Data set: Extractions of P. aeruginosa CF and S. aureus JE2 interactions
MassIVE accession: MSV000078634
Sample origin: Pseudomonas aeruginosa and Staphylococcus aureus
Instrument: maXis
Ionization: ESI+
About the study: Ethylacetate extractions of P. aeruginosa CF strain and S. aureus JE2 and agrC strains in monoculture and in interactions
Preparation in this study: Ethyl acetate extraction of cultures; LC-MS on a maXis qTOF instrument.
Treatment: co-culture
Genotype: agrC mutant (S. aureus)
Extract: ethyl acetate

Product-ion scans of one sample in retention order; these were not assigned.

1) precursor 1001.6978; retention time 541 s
# m/e;Rel. Int. [%]
119.082;7
154.870;10
221.173;10
227.228;10
269.273;9
336.253;9
337.093;10
339.275;100
340.275;45
341.282;15
354.115;7
457.338;8
559.203;8
603.413;8
604.714;9
630.282;7
637.242;9
663.383;10
663.424;12
664.435;8
666.447;9
683.271;13
685.411;59
686.419;28
687.436;22
713.767;8
717.057;10
735.319;8
822.291;11
905.407;10
923.964;9
997.650;7
1001.703;27

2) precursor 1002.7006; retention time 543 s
# m/e;Rel. Int. [%]
208.057;6
290.218;5
327.206;6
338.099;9
338.256;6
339.275;100
340.279;35
341.264;6
341.290;5
342.283;8
346.727;5
526.145;5
535.094;6
568.171;5
614.819;6
664.430;5
665.361;6
685.415;27
686.057;5
686.407;17
687.420;8
708.327;6
718.950;5
856.284;7
1002.689;9
1002.703;12

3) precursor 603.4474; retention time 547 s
# m/e;Rel. Int. [%]
111.980;6
144.042;5
177.162;6
177.870;5
219.159;5
226.206;8
227.090;6
275.277;5
291.926;5
294.274;5
296.250;7
297.282;5
309.162;7
310.287;14
318.253;5
319.152;5
319.202;7
320.978;6
321.200;39
322.206;11
325.185;6
325.221;5
330.765;6
332.272;6
339.209;100
340.213;24
341.221;7
341.341;5
343.098;5
357.223;30
449.371;6
454.245;5
463.325;5
463.376;7
601.450;5
603.445;30

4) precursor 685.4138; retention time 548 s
# m/e;Rel. Int. [%]
224.948;4
305.227;4
313.094;3
320.059;5
321.177;4
321.378;3
327.220;3
340.228;5
341.261;4
355.183;4
373.881;4
374.301;4
375.296;4
379.317;3
381.287;4
381.318;4
383.338;4
390.309;5
393.880;4
404.337;4
407.721;6
480.061;5
515.056;5
515.675;4
539.541;4
553.325;4
577.211;4
578.173;4
596.263;4
617.710;3
630.992;6
665.020;4
678.265;4
683.400;3
683.625;3
685.415;100

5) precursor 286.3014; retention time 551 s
# m/e;Rel. Int. [%]
76.045;4
111.114;4
128.117;4
133.887;4
135.048;5
139.996;5
142.118;4
143.095;5
147.033;4
154.123;4
172.162;4
175.060;5
176.781;5
187.154;4
190.831;4
196.124;4
199.132;5
200.195;4
201.176;4
205.173;5
208.043;6
217.151;5
237.727;4
248.234;4
248.313;4
257.236;4
266.251;4
273.727;5
279.207;4
284.287;16
286.301;100

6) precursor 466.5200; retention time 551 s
# m/e;Rel. Int. [%]
157.080;9
169.051;8
182.183;7
193.142;10
208.161;8
212.110;7
221.197;7
224.161;10
233.186;10
247.232;8
251.099;8
265.229;7
270.313;5
280.294;16
281.303;7
283.091;9
310.295;7
317.111;7
332.291;7
339.204;7
346.805;13
354.183;8
358.172;10
404.193;11
405.422;8
421.275;9
433.863;11
436.146;7
449.433;6
463.282;7
466.523;100

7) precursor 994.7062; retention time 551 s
# m/e;Rel. Int. [%]
330.280;5
332.294;5
336.834;5
399.859;6
525.871;7
593.859;4
667.712;5
670.497;8
680.459;4
682.122;5
683.401;5
684.036;7
685.415;100
685.577;5
685.827;5
686.418;54
687.426;11
688.414;4
688.464;4
688.703;4
689.068;5
692.196;5
704.440;3
712.396;5
994.709;6

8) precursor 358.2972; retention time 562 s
# m/e;Rel. Int. [%]
48.916;3
80.046;3
104.055;4
105.065;3
111.024;3
128.110;3
137.095;4
139.029;3
142.163;4
152.048;3
167.059;3
178.070;3
179.075;4
179.960;3
181.008;3
213.163;3
224.906;3
235.123;3
239.156;3
261.171;3
263.214;3
288.914;3
295.186;3
296.254;3
298.846;3
300.731;5
305.217;3
305.697;3
308.176;3
308.683;3
333.303;3
335.250;4
341.709;3
349.174;4
356.296;4
358.297;100

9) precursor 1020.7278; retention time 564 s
# m/e;Rel. Int. [%]
298.908;5
338.923;6
355.281;7
358.304;6
359.308;5
362.221;7
366.891;5
423.004;5
447.858;5
482.794;5
510.171;6
572.854;5
592.555;7
595.961;7
681.669;5
685.414;100
685.555;4
686.238;4
686.423;19
687.314;7
687.439;13
688.371;4
717.675;6
789.595;5
825.593;5
847.658;6
922.966;5

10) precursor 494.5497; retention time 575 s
# m/e;Rel. Int. [%]
128.142;9
154.076;13
157.076;14
158.964;8
164.918;7
172.144;8
220.923;12
226.941;8
240.917;9
242.267;7
244.281;8
265.953;7
288.914;13
291.892;9
295.182;10
323.214;8
343.828;9
344.677;8
357.144;7
358.300;7
407.496;8
426.175;10
430.248;8
454.240;8
454.758;9
455.025;7
462.220;9
492.573;8
494.549;100

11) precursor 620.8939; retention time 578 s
# m/e;Rel. Int. [%]
133.081;18
177.107;10
202.896;11
210.975;9
211.050;9
221.140;13
239.058;8
256.212;8
263.127;11
266.173;9
286.298;13
289.171;10
312.305;8
314.730;10
319.290;10
327.281;12
336.301;10
340.217;9
341.334;10
350.328;8
356.817;11
359.261;10
375.187;12
426.306;8
483.866;10
522.243;8
557.411;10
578.259;16
609.417;10
611.699;11
617.920;17
618.395;8
618.416;22
618.424;13
619.360;9
620.890;100

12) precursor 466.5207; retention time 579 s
# m/e;Rel. Int. [%]
80.907;8
123.090;6
128.054;5
144.056;13
145.068;6
242.266;5
260.897;6
270.316;6
293.124;7
317.295;6
334.234;5
346.301;10
347.306;6
358.315;6
397.280;6
404.457;6
424.824;5
463.175;5
464.310;5
464.452;6
466.518;100

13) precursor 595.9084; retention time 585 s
# m/e;Rel. Int. [%]
122.056;40
159.966;38
216.015;41
253.870;45
263.117;100
273.137;27
277.183;42
285.154;44
287.127;41
308.309;44
313.312;42
339.120;49
341.339;44
346.279;41
346.820;42
361.312;43
378.266;39
382.816;44
452.012;45
486.185;37
493.307;46
513.336;42
533.327;44
580.395;37
584.901;46
587.402;39
587.889;60
593.651;37
593.845;47
594.403;43

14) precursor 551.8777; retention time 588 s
# m/e;Rel. Int. [%]
133.084;51
194.109;59
205.059;47
217.002;55
251.020;39
256.929;45
309.186;43
314.733;49
328.196;44
358.301;36
364.197;53
371.852;40
373.708;38
380.254;47
381.268;43
417.225;80
439.795;47
507.249;39
513.882;41
514.225;40
524.266;47
534.552;34
543.358;100
543.863;89
544.388;47
544.885;45
545.349;40
551.881;59

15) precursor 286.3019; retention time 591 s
# m/e;Rel. Int. [%]
111.983;6
125.074;5
140.146;5
158.096;5
168.903;6
175.056;8
179.088;6
181.847;7
192.913;5
195.103;6
195.211;5
200.914;5
212.017;7
231.175;6
232.934;6
241.075;5
241.238;6
247.301;5
266.170;6
268.291;4
284.285;20
284.326;6
286.301;100

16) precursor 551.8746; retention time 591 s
# m/e;Rel. Int. [%]
111.117;35
127.114;42
232.121;43
242.842;47
267.168;34
268.298;36
294.110;39
299.310;42
318.931;39
336.249;55
337.104;35
362.922;37
383.794;36
397.185;39
417.207;45
417.236;77
424.307;44
481.130;49
484.755;40
492.547;34
534.569;35
539.453;37
541.874;43
542.884;38
543.380;37
543.861;75
544.002;33
544.875;36
548.554;36
548.733;32
549.237;37
549.316;36
549.396;37
549.470;44
549.844;46
551.874;100

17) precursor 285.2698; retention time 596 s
# m/e;Rel. Int. [%]
95.079;30
107.086;33
113.055;63
125.098;39
127.128;33
136.123;33
139.107;33
157.117;36
174.046;30
175.055;31
187.165;53
201.184;31
205.798;30
226.174;38
245.966;31
247.213;39
248.244;44
265.239;33
270.169;39
285.271;100

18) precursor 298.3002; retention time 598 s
# m/e;Rel. Int. [%]
107.061;7
133.105;8
134.886;4
142.080;9
143.078;5
157.989;7
173.088;5
196.071;7
197.184;3
214.211;6
215.968;5
224.781;5
257.245;5
258.258;12
260.920;4
281.346;6
283.182;4
296.245;11
298.301;100

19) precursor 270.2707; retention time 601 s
# m/e;Rel. Int. [%]
54.004;7
121.063;12
125.087;8
130.057;7
150.852;9
159.055;5
184.065;10
193.195;10
197.940;8
206.032;9
219.926;7
226.138;7
231.845;9
252.254;18
268.047;7
270.270;100

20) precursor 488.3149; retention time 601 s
# m/e;Rel. Int. [%]
86.947;5
144.070;5
177.115;4
198.226;5
205.096;4
210.100;4
216.852;4
226.945;5
232.121;6
254.136;5
255.127;6
276.147;5
298.158;4
304.240;5
327.079;4
339.799;5
351.186;10
351.695;4
427.367;6
427.507;5
446.318;6
448.111;5
473.260;6
477.320;9
477.831;6
478.388;4
484.295;6
485.338;6
485.521;4
485.842;5
486.295;4
486.471;4
488.319;100

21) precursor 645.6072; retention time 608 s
# m/e;Rel. Int. [%]
193.779;12
206.833;7
207.942;9
238.059;7
294.055;7
312.317;31
314.236;11
321.092;8
333.234;10
333.300;11
334.296;100
335.306;38
336.253;7
336.306;15
337.104;8
338.329;8
369.790;9
431.165;9
432.910;7
457.427;8
490.799;9
501.817;7
521.776;8
532.510;7
541.772;10
547.392;8
556.941;8
575.447;10
598.744;8
626.730;12
641.938;7
642.437;8
642.598;11
642.886;8
643.517;8
643.598;9

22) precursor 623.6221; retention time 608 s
# m/e;Rel. Int. [%]
157.124;7
158.964;9
200.187;8
226.942;8
232.136;9
266.287;10
270.192;7
286.305;15
291.131;7
296.833;7
309.106;7
309.216;6
312.200;8
312.315;100
313.210;7
313.321;35
315.157;6
340.346;8
347.161;6
354.756;8
413.209;7
449.207;7
502.468;6
528.219;6
579.427;7
606.737;7
611.886;7
620.403;7
620.874;9
621.415;11
621.588;9
621.633;7
621.851;9

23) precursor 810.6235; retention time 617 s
# m/e;Rel. Int. [%]
186.923;6
212.209;6
225.752;6
235.154;7
269.849;5
305.121;11
306.132;6
306.167;6
314.260;5
316.261;7
317.383;7
329.774;5
338.337;5
339.333;5
349.304;5
360.321;7
361.055;5
361.181;95
362.183;16
363.188;6
382.808;6
386.657;6
401.050;6
408.320;6
417.245;59
417.350;7
418.246;11
419.276;8
421.283;6
444.730;7
473.302;100
474.306;34
474.383;6
475.295;6
526.241;5
580.755;5

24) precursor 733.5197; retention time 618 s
# m/e;Rel. Int. [%]
225.079;7
226.940;6
240.911;7
279.180;7
279.220;7
327.930;7
330.229;6
337.184;9
347.265;7
393.915;7
395.382;8
399.242;7
492.971;7
599.838;6
615.559;8
645.270;7
687.465;7
713.475;7
716.743;7
729.555;7
731.309;7
731.504;13
731.772;8
733.527;100

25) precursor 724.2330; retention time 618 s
# m/e;Rel. Int. [%]
175.002;5
175.142;5
223.039;5
273.055;5
339.348;5
377.048;5
381.035;5
399.054;6
415.093;8
415.320;5
433.103;7
479.546;5
517.837;6
525.638;6
529.721;6
534.942;5
549.212;7
550.264;5
560.771;5
579.518;5
617.175;5
619.237;5
627.149;9
628.140;7
667.183;15
669.183;6
683.213;100
683.969;5
684.214;41
685.207;54
685.433;8
686.216;21
686.417;5
687.211;5
687.397;5
724.239;29

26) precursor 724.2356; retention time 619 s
# m/e;Rel. Int. [%]
170.142;5
205.034;6
263.065;7
333.017;6
359.032;6
369.063;6
376.236;6
403.093;9
415.089;11
416.100;5
417.100;8
419.353;5
446.103;6
449.097;5
495.130;5
535.264;5
537.320;5
549.214;5
579.521;11
611.541;5
627.150;8
628.163;7
651.150;5
658.982;5
667.175;18
668.171;10
669.184;11
683.212;100
684.215;40
685.211;52
685.415;10
686.211;27
721.448;5
721.513;5
722.452;5
724.238;34

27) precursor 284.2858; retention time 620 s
# m/e;Rel. Int. [%]
88.090;2
100.074;3
126.971;3
141.976;2
159.961;2
163.108;3
163.144;2
182.194;2
186.012;2
210.190;2
210.903;3
212.084;2
213.175;3
215.100;2
223.854;2
239.769;3
247.761;2
248.784;2
250.060;3
254.825;3
262.040;2
265.187;2
266.079;2
266.269;4
268.301;2
271.715;2
273.072;3
282.272;4
284.286;100

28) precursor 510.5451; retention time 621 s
# m/e;Rel. Int. [%]
171.179;7
241.272;8
254.275;26
255.280;17
256.285;8
258.271;8
272.832;8
282.308;9
283.302;5
286.298;7
318.800;8
360.307;8
371.956;7
398.888;8
418.998;9
429.274;8
491.293;8
492.533;6
493.546;9
497.342;8
507.168;9
507.280;7
508.566;23
510.540;100

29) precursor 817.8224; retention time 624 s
# m/e;Rel. Int. [%]
117.086;6
134.999;7
140.901;6
140.946;6
202.817;6
237.114;8
251.043;6
254.263;7
256.244;7
259.273;7
278.071;6
294.082;9
316.770;5
360.318;8
376.279;5
384.750;5
391.978;5
401.161;7
449.363;5
463.959;8
465.435;9
478.327;5
480.078;9
480.499;100
481.274;6
481.326;6
481.503;35
481.702;5
482.515;45
483.521;37
559.400;5
684.166;8
774.756;6
796.618;6
814.513;6
815.538;6

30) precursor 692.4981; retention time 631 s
# m/e;Rel. Int. [%]
109.072;8
122.080;7
163.141;8
203.151;7
217.926;8
218.903;7
263.110;7
282.261;7
288.909;7
295.268;8
305.133;8
307.184;8
310.953;7
311.279;7
342.980;7
352.353;9
354.346;10
355.385;7
360.313;100
361.311;9
420.883;9
422.882;8
432.981;7
486.971;7
525.250;8
549.476;11
550.483;19
551.474;10
612.196;9
626.779;8
637.990;7
675.396;7
675.589;7
690.417;7
690.482;7
690.526;7

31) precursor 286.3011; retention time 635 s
# m/e;Rel. Int. [%]
110.093;4
116.050;5
137.133;5
152.823;5
167.079;4
173.085;3
174.119;3
175.053;7
176.065;4
179.955;3
181.161;3
186.047;4
207.073;4
218.929;5
220.922;4
240.908;3
248.997;5
249.076;4
251.952;4
258.220;4
266.279;4
268.004;4
280.089;4
284.181;3
284.286;58
284.326;4
286.302;100

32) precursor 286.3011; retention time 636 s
# m/e;Rel. Int. [%]
47.007;4
93.044;5
113.019;4
118.076;4
134.992;5
139.946;4
175.086;5
184.877;4
186.080;6
193.120;6
212.870;4
216.108;4
228.084;4
240.917;4
242.833;4
257.025;6
267.122;4
268.278;6
282.078;4
283.939;4
284.234;5
284.287;47
286.302;100

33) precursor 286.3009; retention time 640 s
# m/e;Rel. Int. [%]
111.839;4
130.999;4
133.050;5
145.114;4
146.060;4
173.077;3
175.048;4
186.052;4
190.013;4
207.128;4
211.754;4
216.924;3
221.268;3
266.911;4
268.295;3
269.166;3
283.068;4
283.983;3
284.130;5
284.238;5
284.285;23
286.301;100

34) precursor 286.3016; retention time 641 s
# m/e;Rel. Int. [%]
50.973;7
113.040;5
114.058;6
119.093;6
147.062;6
159.929;5
170.105;4
175.052;4
186.051;3
188.064;5
201.998;6
215.141;6
218.903;5
220.924;4
222.899;4
233.877;4
238.963;5
240.778;6
240.909;6
248.209;4
255.859;4
268.289;8
284.207;5
284.286;38
284.317;4
286.301;100

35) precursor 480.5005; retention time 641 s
# m/e;Rel. Int. [%]
133.984;4
139.100;5
144.058;22
158.144;4
212.232;4
226.236;4
226.268;4
226.943;4
227.796;4
228.223;15
229.228;6
230.242;4
240.260;5
242.280;4
252.249;5
254.275;11
256.206;4
256.252;14
257.263;5
258.263;4
282.307;7
302.840;4
310.342;4
315.988;4
316.976;4
324.196;5
360.310;5
361.320;4
382.392;4
415.376;5
447.054;4
464.481;4
464.510;6
465.509;6
478.335;5
480.501;100

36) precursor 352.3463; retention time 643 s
# m/e;Rel. Int. [%]
98.064;7
111.070;6
114.088;5
125.089;7
128.095;6
135.113;6
156.144;5
158.960;8
167.146;5
177.167;6
187.846;6
189.032;6
191.177;5
195.164;7
195.208;5
198.190;5
216.961;7
219.191;7
225.115;5
226.209;8
240.219;6
251.229;6
254.263;5
255.232;6
265.249;5
266.173;6
272.142;6
284.283;10
294.820;6
317.283;6
317.312;10
327.699;5
333.144;5
335.317;40
350.652;5
352.346;100

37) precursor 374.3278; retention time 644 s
# m/e;Rel. Int. [%]
107.080;6
114.037;6
143.860;6
145.901;6
166.065;6
211.134;7
235.991;7
238.895;7
240.911;6
242.114;6
247.257;9
255.222;7
274.169;6
282.088;6
297.042;7
301.176;6
305.130;6
342.747;7
366.243;6
371.158;8
372.186;8
372.332;7
374.326;100

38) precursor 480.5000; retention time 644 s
# m/e;Rel. Int. [%]
100.962;4
144.060;5
216.905;4
217.985;4
226.248;5
226.940;7
228.224;6
228.265;4
229.238;4
254.277;4
255.280;9
256.251;16
257.272;7
258.266;4
267.282;3
284.282;6
297.790;4
304.900;3
307.101;3
308.323;4
359.401;4
360.314;4
366.849;4
367.455;4
390.829;4
394.257;4
432.182;4
438.844;4
441.291;5
461.399;4
464.506;12
466.105;5
477.298;4
478.490;4
478.888;4
480.500;100

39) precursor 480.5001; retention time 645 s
# m/e;Rel. Int. [%]
102.083;3
103.091;3
144.057;9
184.879;4
199.031;4
223.104;3
226.252;3
226.946;5
227.244;4
228.227;11
230.816;3
254.277;22
255.274;5
256.254;20
256.776;4
257.259;6
258.275;10
263.892;4
271.309;3
282.311;6
284.294;8
299.307;3
342.232;3
344.659;4
348.178;3
352.402;4
360.319;4
379.292;3
415.746;4
441.292;3
452.363;4
464.505;6
465.501;4
478.283;4
478.832;4
480.500;100

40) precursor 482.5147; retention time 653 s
# m/e;Rel. Int. [%]
102.089;6
144.058;13
183.189;6
185.887;6
197.121;8
205.884;8
218.917;5
226.249;15
228.226;11
242.276;9
255.076;7
255.270;10
256.257;8
271.282;6
272.172;5
282.303;6
303.082;7
303.689;5
309.221;7
324.351;7
344.866;6
346.398;6
360.302;6
365.684;7
370.093;5
376.808;6
377.082;6
424.307;7
435.656;6
441.278;9
460.467;5
464.503;6
465.506;7
480.355;7
480.498;95
482.514;100
